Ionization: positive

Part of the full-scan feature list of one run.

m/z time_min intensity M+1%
220.169 7.48 3.2e2 -
521.117 8.02 2.2e2 29
477.226 8.19 1.9e3 35
480.228 8.19 2.3e2 24
480.229 8.29 2.3e2 -
220.169 8.58 1.8e2 -
288.288 9.23 1.6e2 -
184.985 9.50 1.6e2 -
100.507 9.61 5.0e2 -
209.189 9.75 2.1e2 -
337.234 10.02 1.8e2 -
253.215 10.06 2.2e2 25
456.675 10.97 2.2e2 56
641.439 11.66 1.6e2 42
112.016 11.75 2.3e2 -
613.408 11.91 1.0e3 41
417.185 11.91 1.8e2 42
797.446 11.91 1.6e2 53
775.462 11.92 2.1e2 53
416.185 11.94 2.9e2 -
673.230 12.16 1.9e2 61
658.224 12.16 1.7e2 -
657.222 12.19 3.0e2 -
149.022 12.38 2.2e2 -
529.350 12.67 2.2e2 39
614.417 12.68 1.9e2 -
645.435 12.69 2.4e2 -
613.409 12.73 5.1e2 43
829.472 12.74 2.6e2 49
432.198 12.74 2.9e2 50
433.198 12.79 1.7e2 -
641.440 12.92 2.6e2 42
529.351 12.94 1.8e2 -
353.266 13.21 2.2e2 27
111.017 13.28 4.2e2 -
112.015 13.28 2.0e2 -
655.276 13.42 3.3e2 -
673.286 13.43 2.0e2 -
689.284 13.44 1.7e2 51
628.431 13.44 1.6e2 -
448.211 13.45 4.1e2 50
613.411 13.45 2.8e2 -
595.401 13.45 1.9e2 44
657.290 13.45 4.4e2 46
449.211 13.45 2.2e2 53
627.428 13.47 3.3e2 -
656.282 13.48 2.5e2 -
559.398 13.50 2.2e2 43
470.206 13.50 3.0e2 50
638.272 13.52 1.6e2 -
640.283 13.54 3.5e2 -
639.280 13.56 7.7e2 -
531.366 13.57 4.7e2 40
541.388 13.57 2.8e2 -
795.378 13.57 1.9e2 -
513.354 13.58 9.7e2 38
715.403 13.58 5.5e2 45
469.277 13.58 3.4e2 25
607.256 13.58 2.7e2 -
375.165 13.60 2.7e2 -
693.420 13.60 2.0e2 47
856.542 13.62 3.8e2 -
861.496 13.64 6.8e2 50
645.436 13.65 3.4e2 45
857.534 13.66 3.1e2 -
858.522 13.66 1.6e2 -
759.446 13.98 2.0e2 -
279.230 14.06 2.1e2 -
812.517 14.08 7.5e2 47
840.546 14.08 2.0e2 61
597.414 14.08 1.8e2 -
623.382 14.08 1.8e2 -
777.476 14.08 1.6e2 -
817.469 14.09 1.0e3 45
461.324 14.09 2.8e2 32
761.482 14.09 2.6e2 45
826.529 14.09 2.2e2 45
627.459 14.09 2.2e2 53
824.547 14.09 2.0e2 55
833.443 14.10 2.8e2 53
815.449 14.10 1.7e2 -
605.370 14.10 2.7e2 -
469.278 14.13 2.2e2 -
513.242 14.15 1.7e2 -
581.413 14.16 5.0e2 46
779.540 14.16 4.1e2 37
634.419 14.16 3.2e2 -
615.409 14.16 6.2e2 -
616.412 14.16 6.0e2 -
597.405 14.16 2.6e2 -
418.201 14.16 1.8e2 49
600.415 14.17 2.6e3 48
599.416 14.17 1.3e3 -
743.471 14.17 2.7e2 50
633.415 14.19 6.6e2 -
1007.555 14.19 2.0e2 61
801.478 14.20 7.9e2 -
617.419 14.20 6.8e2 41
502.359 14.20 1.6e2 -
529.385 14.20 1.6e2 -
383.255 14.21 2.2e2 31
778.537 14.21 8.0e2 -
598.404 14.21 1.7e2 -
796.521 14.22 4.4e2 48
672.422 14.22 1.6e2 -
802.481 14.23 4.1e2 -
501.355 14.23 3.9e2 -
663.410 14.23 1.9e2 -
835.431 14.23 1.8e2 -
573.395 14.23 1.7e2 -
645.407 14.24 2.3e2 -
487.341 14.27 2.7e2 40
673.437 14.27 1.7e2 -
655.450 14.29 1.6e2 42
884.576 14.30 1.8e2 55
889.531 14.34 3.7e2 -
890.531 14.37 2.0e2 35
655.277 14.38 5.0e2 44
653.264 14.42 2.5e2 62
794.507 14.53 2.6e2 52
815.441 14.53 1.6e2 54
818.474 14.54 1.9e2 43
256.262 14.54 1.6e2 -
597.415 14.54 4.5e2 41
600.428 14.54 2.7e2 -
799.463 14.55 6.0e2 -
600.418 14.63 2.5e2 55
617.422 14.64 2.8e2 41
743.436 14.68 7.9e2 44
541.388 14.68 5.9e2 38
264.262 14.69 5.0e2 -
292.229 14.69 2.2e2 -
738.485 14.69 1.8e2 47
262.724 14.70 1.3e3 -
262.636 14.70 9.3e2 -
262.949 14.70 8.2e2 14
263.737 14.70 8.1e2 27
263.081 14.70 7.0e2 53
264.078 14.70 5.8e2 -
263.628 14.70 4.8e2 -
262.843 14.70 2.6e2 -
264.196 14.70 1.7e2 -
262.226 14.71 2.4e3 -
263.250 14.71 2.1e3 -
559.398 14.71 3.8e2 40
277.242 14.71 3.5e2 -
278.248 14.71 1.8e2 17
220.165 14.72 1.1e3 -
221.174 14.72 4.7e2 -
264.411 14.72 2.7e2 -
759.428 14.72 2.3e2 51
261.243 14.73 4.6e2 -
799.456 14.75 7.2e2 50
222.182 14.75 2.2e2 -
794.507 14.76 2.5e2 60
973.556 14.82 1.6e2 65
282.275 14.82 1.1e3 28
792.528 14.86 1.8e2 -
599.428 14.87 1.1e3 50
806.542 14.87 2.3e2 -
783.467 14.87 2.3e3 49
761.485 14.87 5.3e2 50
779.527 14.87 3.5e2 -
757.417 14.87 2.3e2 47
717.402 14.87 1.8e2 48
469.279 14.88 2.2e2 -
581.419 14.89 1.5e3 43
409.197 14.89 1.6e2 -
829.513 14.92 1.8e2 -
846.507 14.92 1.6e2 30
987.611 14.96 5.0e2 46
643.259 14.96 3.8e2 -
504.240 14.97 1.7e2 58
1263.525 14.98 2.0e2 88
701.265 14.98 1.6e2 -
621.222 15.00 1.3e4 -
620.262 15.00 2.8e3 -
687.271 15.00 7.8e2 45
1007.538 15.00 3.8e2 -
694.292 15.00 2.2e2 58
652.259 15.00 2.2e2 -
625.776 15.00 2.1e2 -
651.252 15.00 1.9e2 -
719.264 15.00 1.8e2 48
708.272 15.00 1.8e2 -
655.280 15.01 7.3e2 38
1240.533 15.01 2.9e2 -
619.257 15.01 2.2e2 -
1241.533 15.02 1.0e4 77
621.992 15.02 7.2e3 -
621.860 15.02 6.8e3 -
653.264 15.02 1.4e3 53
669.260 15.02 1.2e3 53
637.269 15.02 1.1e3 41
671.274 15.02 9.3e2 39
1257.534 15.02 4.6e2 82
1399.769 15.02 2.9e2 99
685.257 15.02 2.6e2 -
622.254 15.03 1.3e4 -
623.280 15.03 7.0e3 -
